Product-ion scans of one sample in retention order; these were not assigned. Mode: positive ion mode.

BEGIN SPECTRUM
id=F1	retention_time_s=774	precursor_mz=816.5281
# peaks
266.2478|47
294.2430|80
295.2456|12
365.2801|28
409.3061|100
410.3099|16
799.0081|8
808.0139|42
808.5168|37
809.0173|16
END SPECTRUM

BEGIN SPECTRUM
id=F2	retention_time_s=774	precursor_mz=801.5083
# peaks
70.0656|7
266.2479|31
280.2640|4
294.2424|47
308.2581|7
365.2798|12
409.3063|100
410.3091|17
423.3218|17
801.5056|10
END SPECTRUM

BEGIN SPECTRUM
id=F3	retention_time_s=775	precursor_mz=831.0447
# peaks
70.0653|7
266.2484|56
294.2432|100
295.2450|13
365.2804|33
409.3062|83
410.3094|18
808.0140|11
808.5151|8
831.0450|17
END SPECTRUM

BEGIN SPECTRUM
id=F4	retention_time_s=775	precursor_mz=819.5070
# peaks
266.2480|42
294.2429|69
295.2461|15
365.2799|24
409.3064|100
410.3091|30
808.5144|29
809.0162|16
809.5183|9
819.5071|27
END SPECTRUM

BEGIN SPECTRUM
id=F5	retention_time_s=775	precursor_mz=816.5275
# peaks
266.2477|44
294.2427|82
295.2466|10
365.2793|30
409.3058|100
410.3104|17
799.0112|8
808.0151|42
808.5172|38
809.0182|16
END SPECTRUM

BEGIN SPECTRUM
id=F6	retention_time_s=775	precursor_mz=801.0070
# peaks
70.0655|9
266.2481|27
294.2427|44
308.2581|8
365.2797|18
409.3062|100
410.3098|16
423.3219|18
502.2972|5
801.0073|9
END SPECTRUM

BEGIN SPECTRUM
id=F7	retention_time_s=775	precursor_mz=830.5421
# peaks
70.0658|10
266.2474|46
294.2423|100
295.2462|13
365.2800|25
409.3063|70
410.3090|10
808.0122|10
830.5410|12
END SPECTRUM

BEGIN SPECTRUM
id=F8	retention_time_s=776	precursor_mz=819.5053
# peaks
266.2482|41
294.2424|75
295.2469|15
365.2797|22
409.3062|100
410.3093|35
808.5151|35
809.0167|23
809.5171|11
819.5064|32
END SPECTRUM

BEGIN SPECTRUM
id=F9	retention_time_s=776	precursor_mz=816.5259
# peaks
266.2480|44
294.2426|78
295.2461|11
365.2796|27
409.3060|100
410.3097|19
799.0094|6
808.0136|44
808.5148|39
809.0171|15
END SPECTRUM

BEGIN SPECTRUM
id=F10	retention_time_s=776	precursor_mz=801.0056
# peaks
70.0655|8
266.2475|31
280.2631|5
294.2431|47
308.2585|8
365.2790|16
409.3057|100
410.3084|15
423.3215|16
801.0018|9
END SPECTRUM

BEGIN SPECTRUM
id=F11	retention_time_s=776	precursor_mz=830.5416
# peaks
70.0656|8
266.2473|51
294.2426|100
295.2460|11
365.2796|29
409.3055|86
410.3104|9
808.0129|7
808.5095|9
830.5415|10
END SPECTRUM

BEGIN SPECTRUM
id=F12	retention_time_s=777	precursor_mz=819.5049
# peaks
266.2473|47
294.2421|78
295.2460|20
365.2801|27
409.3054|100
410.3084|35
808.5154|45
809.0157|26
809.5162|15
819.5051|40
END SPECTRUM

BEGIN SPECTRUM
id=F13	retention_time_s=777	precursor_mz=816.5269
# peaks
266.2480|42
294.2428|74
295.2467|9
365.2810|24
409.3065|100
410.3100|14
799.5138|6
808.0146|46
808.5161|45
809.0170|17
END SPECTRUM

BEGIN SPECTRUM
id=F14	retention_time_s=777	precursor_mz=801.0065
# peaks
70.0649|8
266.2484|29
280.2634|5
294.2429|38
308.2575|10
365.2799|16
409.3066|100
410.3102|15
423.3228|19
801.0045|9
END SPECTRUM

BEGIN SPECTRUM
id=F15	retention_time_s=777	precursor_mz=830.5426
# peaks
70.0658|10
266.2469|51
267.2533|7
294.2428|100
295.2468|9
365.2792|32
409.3060|72
410.3096|15
808.0106|7
830.5433|11
END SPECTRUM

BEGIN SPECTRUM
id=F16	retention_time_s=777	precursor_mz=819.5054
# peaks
266.2481|40
294.2425|63
295.2467|13
365.2801|18
409.3062|100
410.3097|31
808.5157|36
809.0166|20
809.5178|10
819.5065|31
END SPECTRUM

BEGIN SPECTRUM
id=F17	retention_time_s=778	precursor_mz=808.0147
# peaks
266.2481|31
267.2509|5
294.2431|44
295.2467|7
365.2800|20
409.3065|100
410.3099|24
423.3223|5
502.2982|6
808.0130|17
END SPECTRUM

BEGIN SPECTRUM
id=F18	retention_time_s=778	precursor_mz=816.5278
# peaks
266.2480|47
294.2428|81
295.2460|10
365.2793|31
409.3058|100
410.3097|16
799.0087|7
808.0135|45
808.5156|41
809.0175|16
END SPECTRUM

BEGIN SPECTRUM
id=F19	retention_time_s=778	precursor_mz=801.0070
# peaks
70.0659|8
266.2475|30
294.2423|45
295.2463|5
308.2583|8
365.2801|14
409.3067|100
410.3103|15
423.3226|24
801.0074|7
END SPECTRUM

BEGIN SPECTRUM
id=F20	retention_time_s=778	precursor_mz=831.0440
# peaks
70.0659|9
266.2483|58
294.2430|100
295.2461|11
365.2794|29
409.3064|83
410.3093|10
808.0175|8
808.5163|10
831.0461|13
END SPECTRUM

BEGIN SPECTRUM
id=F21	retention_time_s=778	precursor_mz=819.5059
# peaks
266.2479|42
294.2429|76
295.2464|18
365.2797|22
409.3065|100
410.3097|32
808.5186|37
809.0173|19
809.5193|11
819.5078|35
END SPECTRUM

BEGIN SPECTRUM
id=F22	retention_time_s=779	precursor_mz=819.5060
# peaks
266.2479|48
294.2426|75
295.2459|15
365.2789|22
409.3063|100
410.3091|33
808.5146|53
809.0166|24
809.5187|16
819.5045|42
END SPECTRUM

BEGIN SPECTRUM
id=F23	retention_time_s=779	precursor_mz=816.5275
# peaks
266.2478|44
294.2427|72
295.2467|9
365.2799|26
409.3063|100
410.3095|17
799.0067|7
808.0129|43
808.5153|38
809.0156|17
END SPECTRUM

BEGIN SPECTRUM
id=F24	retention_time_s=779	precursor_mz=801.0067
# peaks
70.0651|6
266.2479|25
280.2641|6
294.2430|41
308.2587|10
365.2809|15
409.3062|100
410.3103|16
423.3219|26
801.0071|8
END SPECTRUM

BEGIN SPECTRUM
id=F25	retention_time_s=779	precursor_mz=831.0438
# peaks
266.2474|52
267.2500|6
294.2424|100
295.2462|11
365.2794|30
409.3059|71
410.3099|10
808.0109|8
808.5072|7
831.0398|12
END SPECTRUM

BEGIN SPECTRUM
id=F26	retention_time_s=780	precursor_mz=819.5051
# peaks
266.2477|43
294.2425|68
295.2466|15
365.2792|22
409.3060|100
410.3098|34
808.5154|45
809.0170|24
809.5175|13
819.5048|43
END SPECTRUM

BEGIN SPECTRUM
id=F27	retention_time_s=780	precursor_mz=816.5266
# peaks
266.2480|43
294.2431|69
295.2459|9
365.2799|26
409.3066|100
410.3101|14
799.0095|7
808.0146|41
808.5168|40
809.0185|15
END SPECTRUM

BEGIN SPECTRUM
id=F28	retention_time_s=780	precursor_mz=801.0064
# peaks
70.0651|8
266.2482|24
280.2628|7
294.2424|45
308.2578|11
365.2784|13
409.3058|100
410.3093|16
423.3213|28
801.0045|8
END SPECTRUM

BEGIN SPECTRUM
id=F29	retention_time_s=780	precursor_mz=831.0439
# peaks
70.0651|6
266.2476|50
294.2424|100
295.2469|12
365.2797|28
409.3055|73
410.3106|10
808.0135|10
808.5125|10
831.0447|16
END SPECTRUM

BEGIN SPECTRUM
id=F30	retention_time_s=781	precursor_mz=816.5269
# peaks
266.2477|44
294.2424|73
295.2460|9
365.2793|29
409.3059|100
410.3091|16
799.5115|6
808.0130|47
808.5151|44
809.0151|19
END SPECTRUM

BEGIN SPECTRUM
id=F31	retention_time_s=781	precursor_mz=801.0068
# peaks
70.0654|8
266.2472|26
280.2631|7
294.2424|42
308.2581|12
365.2800|13
409.3058|100
410.3087|15
423.3222|27
801.0044|7
END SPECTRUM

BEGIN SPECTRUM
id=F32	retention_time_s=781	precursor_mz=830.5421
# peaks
70.0652|7
266.2470|49
294.2422|100
295.2459|11
365.2792|33
409.3060|76
410.3121|9
808.0107|12
808.5140|9
830.5427|17
END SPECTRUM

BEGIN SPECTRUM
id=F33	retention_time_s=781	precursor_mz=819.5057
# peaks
266.2477|35
294.2427|64
295.2458|16
365.2803|19
409.3059|100
410.3096|34
808.5148|42
809.0161|20
809.5181|12
819.5061|42
END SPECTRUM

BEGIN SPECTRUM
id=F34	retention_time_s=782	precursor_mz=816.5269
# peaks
266.2475|44
294.2426|72
295.2453|9
365.2795|27
409.3061|100
410.3096|15
799.0088|6
808.0131|41
808.5145|37
809.0156|16
END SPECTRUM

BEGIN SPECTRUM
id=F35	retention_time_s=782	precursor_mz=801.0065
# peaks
70.0654|10
266.2481|32
280.2646|10
294.2428|45
308.2581|16
365.2801|13
409.3059|100
410.3087|16
423.3216|29
801.0049|5
END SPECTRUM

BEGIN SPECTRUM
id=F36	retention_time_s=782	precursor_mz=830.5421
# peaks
70.0660|7
266.2483|57
294.2427|100
295.2457|11
365.2794|35
409.3064|80
410.3109|11
808.0123|14
808.5178|12
830.5408|19
END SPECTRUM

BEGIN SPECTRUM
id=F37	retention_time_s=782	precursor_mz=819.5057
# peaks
266.2478|44
294.2425|65
295.2460|15
365.2796|23
409.3057|100
410.3095|34
808.5141|42
809.0153|23
809.5179|12
819.5058|47
END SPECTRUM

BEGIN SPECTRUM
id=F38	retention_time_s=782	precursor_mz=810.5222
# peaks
266.2480|30
294.2430|42
295.2466|8
365.2802|18
409.3066|100
410.3100|27
423.3222|7
808.0146|9
808.5154|11
809.0164|8
END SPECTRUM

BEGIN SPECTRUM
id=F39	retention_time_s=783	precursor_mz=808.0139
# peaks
266.2480|31
294.2428|46
295.2464|8
365.2800|20
409.3064|100
410.3098|23
423.3215|7
502.2990|7
799.0084|4
808.0134|18
END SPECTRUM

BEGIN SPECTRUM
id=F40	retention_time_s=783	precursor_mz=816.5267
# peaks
266.2483|45
294.2431|71
295.2463|9
365.2805|28
409.3064|100
410.3100|16
799.5111|7
808.0143|44
808.5160|40
809.0182|16
END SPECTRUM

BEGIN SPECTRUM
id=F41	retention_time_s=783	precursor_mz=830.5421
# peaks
266.2477|50
267.2516|6
294.2426|100
295.2464|11
365.2791|32
409.3063|79
410.3101|13
808.0129|15
808.5170|16
830.5446|26
END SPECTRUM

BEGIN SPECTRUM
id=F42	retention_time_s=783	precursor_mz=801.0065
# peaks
70.0662|15
266.2487|38
280.2637|11
294.2429|59
295.2464|9
308.2588|25
365.2797|20
409.3066|100
410.3104|19
423.3219|39
END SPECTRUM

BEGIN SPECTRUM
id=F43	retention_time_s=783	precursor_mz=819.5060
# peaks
266.2481|48
267.2513|12
294.2429|82
295.2461|19
365.2793|26
409.3059|100
410.3091|33
808.5143|40
809.0167|21
819.5057|53
END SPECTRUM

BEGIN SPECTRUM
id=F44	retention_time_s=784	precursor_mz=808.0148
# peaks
266.2478|31
267.2520|4
294.2432|45
295.2458|7
365.2806|20
409.3067|100
410.3098|23
423.3223|8
502.2981|6
808.0140|21
END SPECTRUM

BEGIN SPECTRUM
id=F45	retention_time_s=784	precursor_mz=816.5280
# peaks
266.2479|46
294.2429|74
295.2461|10
365.2803|29
409.3062|100
410.3090|15
799.0105|6
808.0138|47
808.5153|45
809.0173|18
END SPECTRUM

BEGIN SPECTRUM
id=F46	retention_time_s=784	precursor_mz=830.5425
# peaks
70.0659|6
266.2479|49
294.2427|100
295.2466|10
365.2802|28
409.3059|77
410.3115|10
808.0132|15
808.5138|14
830.5425|28
END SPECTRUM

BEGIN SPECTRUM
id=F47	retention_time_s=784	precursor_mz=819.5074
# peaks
266.2478|46
294.2426|74
295.2458|17
365.2792|26
409.3060|100
410.3097|29
808.5149|42
809.0184|22
809.5178|11
819.5061|56
END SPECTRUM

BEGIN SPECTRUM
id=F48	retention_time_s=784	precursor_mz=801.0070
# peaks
70.0655|15
266.2483|23
280.2642|15
294.2427|43
295.2462|7
308.2584|23
365.2805|16
409.3059|100
410.3098|12
423.3219|39
END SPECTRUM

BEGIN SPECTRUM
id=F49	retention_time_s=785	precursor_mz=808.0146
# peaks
266.2477|32
294.2426|47
295.2461|6
365.2798|19
409.3060|100
410.3094|23
423.3212|8
502.2982|5
799.0090|4
808.0132|17
END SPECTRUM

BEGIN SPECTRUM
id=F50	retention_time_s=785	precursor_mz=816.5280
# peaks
266.2478|43
294.2428|73
295.2458|12
365.2795|28
409.3062|100
410.3101|16
799.5128|7
808.0149|45
808.5156|43
809.0188|14
END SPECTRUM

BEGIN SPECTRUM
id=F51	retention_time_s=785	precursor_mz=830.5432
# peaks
70.0659|7
266.2487|48
294.2424|100
295.2461|11
365.2793|28
409.3061|74
410.3107|14
808.0133|12
808.5132|13
830.5428|25
END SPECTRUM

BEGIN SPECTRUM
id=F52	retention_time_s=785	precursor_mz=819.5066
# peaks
266.2481|41
294.2428|69
295.2464|13
365.2805|21
409.3063|100
410.3102|34
808.5165|40
809.0175|21
809.5212|11
819.5064|65
END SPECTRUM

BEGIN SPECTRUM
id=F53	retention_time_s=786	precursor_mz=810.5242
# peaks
266.2479|30
294.2428|43
295.2462|8
365.2795|17
409.3063|100
410.3098|26
423.3226|8
808.0139|10
808.5156|12
809.0172|9
END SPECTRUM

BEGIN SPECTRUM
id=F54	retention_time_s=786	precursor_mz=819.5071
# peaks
266.2481|45
294.2432|72
295.2463|18
365.2806|24
409.3063|100
410.3099|38
808.5168|44
809.0176|24
809.5212|11
819.5072|87
END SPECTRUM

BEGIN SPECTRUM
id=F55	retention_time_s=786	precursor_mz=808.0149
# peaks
266.2479|34
294.2430|47
295.2461|6
365.2799|20
409.3065|100
410.3096|23
423.3220|7
502.2990|5
799.0072|4
808.0129|21
END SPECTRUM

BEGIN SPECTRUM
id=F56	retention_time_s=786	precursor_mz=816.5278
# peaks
266.2477|43
294.2425|73
295.2460|9
365.2789|27
409.3059|100
410.3087|15
799.0087|7
808.0121|50
808.5137|46
809.0153|19
END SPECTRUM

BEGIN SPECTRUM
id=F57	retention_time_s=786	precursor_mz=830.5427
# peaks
70.0660|7
266.2484|49
294.2433|100
295.2470|10
365.2808|24
409.3072|72
410.3091|15
808.0157|15
808.5128|12
830.5446|28
END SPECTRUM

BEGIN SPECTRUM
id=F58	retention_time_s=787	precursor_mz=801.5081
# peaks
70.0655|20
266.2479|32
280.2630|16
294.2428|46
308.2581|28
365.2794|19
409.3062|100
410.3113|17
423.3217|48
424.3256|8
END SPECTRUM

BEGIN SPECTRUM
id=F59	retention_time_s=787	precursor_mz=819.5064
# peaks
266.2480|43
294.2429|71
295.2469|12
365.2792|24
409.3060|93
410.3103|30
808.5154|42
809.0156|21
809.5170|11
819.5056|100
END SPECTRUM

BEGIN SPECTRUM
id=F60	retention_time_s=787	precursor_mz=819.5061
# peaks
266.2480|37
294.2428|60
295.2469|16
365.2802|21
409.3064|91
410.3091|31
808.5164|41
809.0172|21
809.5191|10
819.5065|100
END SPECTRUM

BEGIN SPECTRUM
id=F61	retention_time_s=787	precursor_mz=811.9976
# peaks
70.0657|8
266.2480|42
294.2427|70
365.2800|22
409.3059|100
410.3095|23
423.3220|11
808.0139|30
808.5162|14
811.9985|11
END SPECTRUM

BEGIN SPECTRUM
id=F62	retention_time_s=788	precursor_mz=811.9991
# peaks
266.2477|37
294.2425|69
365.2792|23
409.3060|100
410.3092|21
423.3215|12
808.0139|43
808.5135|20
809.5157|9
811.9965|16
END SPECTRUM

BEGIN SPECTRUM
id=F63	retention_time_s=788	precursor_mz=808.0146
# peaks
266.2476|30
294.2426|47
295.2458|6
365.2797|18
409.3060|100
410.3094|21
423.3220|8
502.2978|6
799.0070|4
808.0124|19
END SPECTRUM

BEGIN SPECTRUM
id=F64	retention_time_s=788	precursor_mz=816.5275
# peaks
266.2473|48
294.2426|76
295.2459|10
365.2800|28
409.3057|100
410.3089|16
423.3201|7
808.0118|43
808.5133|41
809.0173|15
END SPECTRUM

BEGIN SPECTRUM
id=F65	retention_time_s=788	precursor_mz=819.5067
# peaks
266.2481|38
267.2519|7
294.2427|62
295.2467|12
365.2799|19
409.3065|73
410.3095|23
808.5175|31
809.0178|16
819.5071|100
END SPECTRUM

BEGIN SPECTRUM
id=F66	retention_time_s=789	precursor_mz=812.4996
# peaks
266.2472|39
294.2424|78
308.2594|8
365.2790|26
409.3058|100
410.3095|12
423.3225|10
808.0115|39
808.5156|19
812.4979|12
END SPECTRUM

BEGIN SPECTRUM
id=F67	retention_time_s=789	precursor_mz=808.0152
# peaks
266.2478|34
294.2427|51
295.2461|6
365.2798|21
409.3060|100
410.3094|21
423.3221|7
502.2979|6
799.0095|5
808.0126|20
END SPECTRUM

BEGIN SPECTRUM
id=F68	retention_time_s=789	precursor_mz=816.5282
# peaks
266.2477|44
294.2426|73
295.2472|10
365.2793|29
409.3057|100
410.3096|13
799.5098|6
808.0125|47
808.5139|45
809.0162|17
END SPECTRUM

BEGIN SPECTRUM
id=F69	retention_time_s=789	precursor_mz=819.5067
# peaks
266.2479|27
294.2425|48
295.2459|10
365.2799|16
409.3063|56
410.3099|20
808.5152|21
809.0186|11
809.5190|6
819.5059|100
END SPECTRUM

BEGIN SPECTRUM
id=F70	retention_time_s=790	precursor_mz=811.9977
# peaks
266.2476|44
294.2428|66
295.2461|10
365.2794|23
409.3065|100
410.3083|27
423.3218|13
808.0125|25
808.5166|10
811.9971|12
END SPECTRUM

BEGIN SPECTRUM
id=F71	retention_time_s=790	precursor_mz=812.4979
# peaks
70.0657|9
266.2479|41
294.2428|79
295.2458|9
365.2798|21
409.3060|100
410.3104|12
808.0130|35
808.5141|20
812.4973|10
END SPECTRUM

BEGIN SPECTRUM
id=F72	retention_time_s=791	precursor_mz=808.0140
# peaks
266.2479|34
294.2424|48
295.2455|7
365.2795|21
409.3060|100
410.3095|22
423.3219|10
502.2980|6
799.0082|5
808.0132|23
END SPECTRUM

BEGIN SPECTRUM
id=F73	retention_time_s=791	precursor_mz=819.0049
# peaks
266.2481|40
294.2426|63
295.2463|9
365.2799|22
409.3060|80
410.3095|13
808.0142|18
808.5152|20
809.0164|13
819.0038|100
END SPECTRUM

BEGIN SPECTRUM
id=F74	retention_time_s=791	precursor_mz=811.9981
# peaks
70.0657|13
266.2487|39
294.2420|71
308.2592|9
365.2792|21
409.3056|100
410.3097|25
423.3226|13
808.0105|19
811.9966|13
END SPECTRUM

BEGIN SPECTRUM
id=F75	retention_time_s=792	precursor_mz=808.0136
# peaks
266.2477|31
294.2426|47
295.2452|6
365.2796|18
409.3058|100
410.3093|20
423.3214|9
502.2980|4
799.0093|4
808.0129|19
END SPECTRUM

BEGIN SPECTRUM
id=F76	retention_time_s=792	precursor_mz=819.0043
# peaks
266.2479|32
294.2427|48
295.2466|6
365.2796|18
409.3062|68
410.3097|12
808.0127|18
808.5151|17
809.0162|14
819.0045|100
END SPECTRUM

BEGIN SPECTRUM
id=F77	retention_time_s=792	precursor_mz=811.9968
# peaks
266.2481|38
294.2426|64
295.2459|10
308.2589|9
365.2809|19
409.3064|100
410.3100|24
423.3228|11
808.0137|19
812.0007|10
END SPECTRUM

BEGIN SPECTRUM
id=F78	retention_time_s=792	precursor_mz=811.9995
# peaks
266.2480|35
294.2432|58
295.2455|10
365.2798|20
409.3066|100
410.3099|21
423.3225|14
808.0139|34
808.5174|15
811.9982|17
END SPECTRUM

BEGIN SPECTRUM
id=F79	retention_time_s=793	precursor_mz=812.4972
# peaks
266.2478|45
294.2425|71
365.2802|24
409.3059|100
410.3103|16
423.3216|12
799.0081|9
808.0149|55
808.5156|31
812.4994|19
END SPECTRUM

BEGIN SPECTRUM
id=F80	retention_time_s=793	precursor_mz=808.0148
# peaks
266.2476|29
294.2425|45
295.2466|6
308.2580|4
365.2795|18
409.3060|100
410.3095|21
423.3215|10
502.2983|5
808.0131|19
END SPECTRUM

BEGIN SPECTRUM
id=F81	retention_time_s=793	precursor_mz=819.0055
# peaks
266.2477|26
294.2427|41
295.2461|7
365.2801|13
409.3060|54
410.3097|9
808.0137|15
808.5157|14
809.0167|12
819.0042|100
END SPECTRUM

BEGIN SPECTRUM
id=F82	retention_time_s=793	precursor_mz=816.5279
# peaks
266.2482|46
294.2432|80
295.2473|10
308.2585|7
365.2806|26
409.3066|100
410.3106|15
808.0147|41
808.5153|35
809.0176|14
END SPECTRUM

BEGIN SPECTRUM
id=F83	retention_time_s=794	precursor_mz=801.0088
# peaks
70.0660|29
266.2486|31
280.2639|29
294.2427|53
295.2453|10
308.2585|60
365.2822|14
379.2911|11
409.3066|100
423.3228|60
END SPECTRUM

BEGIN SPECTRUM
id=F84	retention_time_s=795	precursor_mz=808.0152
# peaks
266.2478|32
294.2426|49
295.2457|6
308.2589|5
365.2800|20
409.3065|100
410.3092|22
423.3212|12
502.2985|6
808.0135|22
END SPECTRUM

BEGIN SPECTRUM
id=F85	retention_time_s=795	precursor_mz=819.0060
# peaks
266.2477|23
294.2424|41
295.2455|6
365.2794|14
409.3068|48
410.3098|8
808.0141|13
808.5164|13
809.0172|9
819.0045|100
END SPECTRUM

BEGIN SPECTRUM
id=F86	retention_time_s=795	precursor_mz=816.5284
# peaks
266.2478|51
294.2428|89
295.2458|10
365.2795|32
409.3058|100
410.3098|15
423.3220|9
808.0140|41
808.5146|39
809.0165|13
END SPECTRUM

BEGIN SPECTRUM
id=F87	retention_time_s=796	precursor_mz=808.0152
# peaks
266.2481|32
294.2427|49
295.2469|7
365.2796|19
409.3065|100
410.3098|20
423.3219|11
502.2993|6
799.0078|5
808.0137|22
END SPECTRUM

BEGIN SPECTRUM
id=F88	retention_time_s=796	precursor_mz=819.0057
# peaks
266.2477|22
294.2428|35
295.2462|4
365.2799|12
409.3064|45
410.3090|7
808.0137|11
808.5146|11
809.0155|8
819.0039|100
END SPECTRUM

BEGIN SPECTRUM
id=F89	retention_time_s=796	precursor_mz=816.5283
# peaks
266.2477|50
294.2429|83
295.2467|11
365.2801|31
409.3059|100
410.3101|16
423.3219|9
808.0118|51
808.5134|49
809.0169|17
END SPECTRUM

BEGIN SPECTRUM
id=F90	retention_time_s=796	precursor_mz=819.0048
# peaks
266.2477|22
294.2427|37
295.2460|4
365.2795|13
409.3058|45
410.3099|8
808.0139|12
808.5145|13
809.0165|9
819.0038|100
END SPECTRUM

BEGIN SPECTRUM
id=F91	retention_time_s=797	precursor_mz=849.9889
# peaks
739.4222|41
739.9228|31
761.4345|33
782.9595|24
783.4593|24
804.9724|61
805.4766|62
826.9868|79
827.4871|100
827.9866|40
END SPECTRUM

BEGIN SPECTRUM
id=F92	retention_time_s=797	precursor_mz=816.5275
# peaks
266.2481|53
294.2429|90
295.2465|11
308.2573|10
365.2802|34
409.3064|100
410.3107|15
808.0133|45
808.5147|41
809.0158|15
END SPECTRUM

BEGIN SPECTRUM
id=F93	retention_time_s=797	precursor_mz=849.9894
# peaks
739.4236|32
739.9211|25
761.4348|24
782.9605|24
783.4640|24
804.9749|66
805.4755|52
826.9884|100
827.4892|95
827.9906|41
END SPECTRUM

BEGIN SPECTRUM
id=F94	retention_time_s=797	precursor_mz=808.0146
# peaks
266.2480|32
294.2427|46
295.2460|7
308.2579|6
365.2804|18
409.3061|100
410.3091|21
423.3218|13
502.2973|6
808.0135|23
END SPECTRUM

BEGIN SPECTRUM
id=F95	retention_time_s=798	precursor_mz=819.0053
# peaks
266.2479|18
294.2427|29
295.2456|4
365.2801|10
409.3060|37
410.3095|6
808.0127|10
808.5147|11
809.0167|7
819.0044|100
END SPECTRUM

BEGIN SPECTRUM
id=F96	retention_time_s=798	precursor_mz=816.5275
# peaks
266.2475|50
294.2425|86
295.2455|10
365.2798|30
409.3059|100
410.3097|15
423.3226|10
808.0123|45
808.5130|43
809.0158|14
END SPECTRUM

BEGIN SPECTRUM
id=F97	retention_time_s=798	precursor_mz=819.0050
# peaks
266.2484|17
294.2428|27
295.2458|4
365.2802|10
409.3065|35
410.3089|6
808.0139|10
808.5161|10
809.0174|7
819.0045|100
END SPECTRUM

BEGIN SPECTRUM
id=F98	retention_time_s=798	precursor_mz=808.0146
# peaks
266.2479|33
294.2431|48
295.2465|6
365.2803|20
409.3067|100
410.3095|21
423.3216|14
502.2983|6
799.0085|5
808.0139|23
END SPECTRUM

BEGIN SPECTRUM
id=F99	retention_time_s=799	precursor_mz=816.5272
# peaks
266.2473|50
294.2421|87
295.2458|12
308.2574|10
365.2794|30
409.3055|100
410.3087|14
808.0126|44
808.5145|40
809.0153|13
END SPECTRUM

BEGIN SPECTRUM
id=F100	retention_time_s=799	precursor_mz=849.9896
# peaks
739.4202|51
739.9201|34
761.4348|28
761.9373|25
783.4584|31
804.9728|71
805.4760|58
826.9882|97
827.4886|100
827.9899|36
END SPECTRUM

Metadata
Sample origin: Streptomyces sp. BRA-346
MS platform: ESI-qQTOF Impact II
Method: positive mode UPLC-MS/MS
Medium: ISP2
Extract: ethyl acetate crude extract
Study: Streptomyces sp. BRA-346 CultureMediaVariation
Keywords: Marine Bacteria, Epoxyketone peptides, Proteasome inhibitors, Lipopeptides, Metabolomics, NP3_MS_Workflow
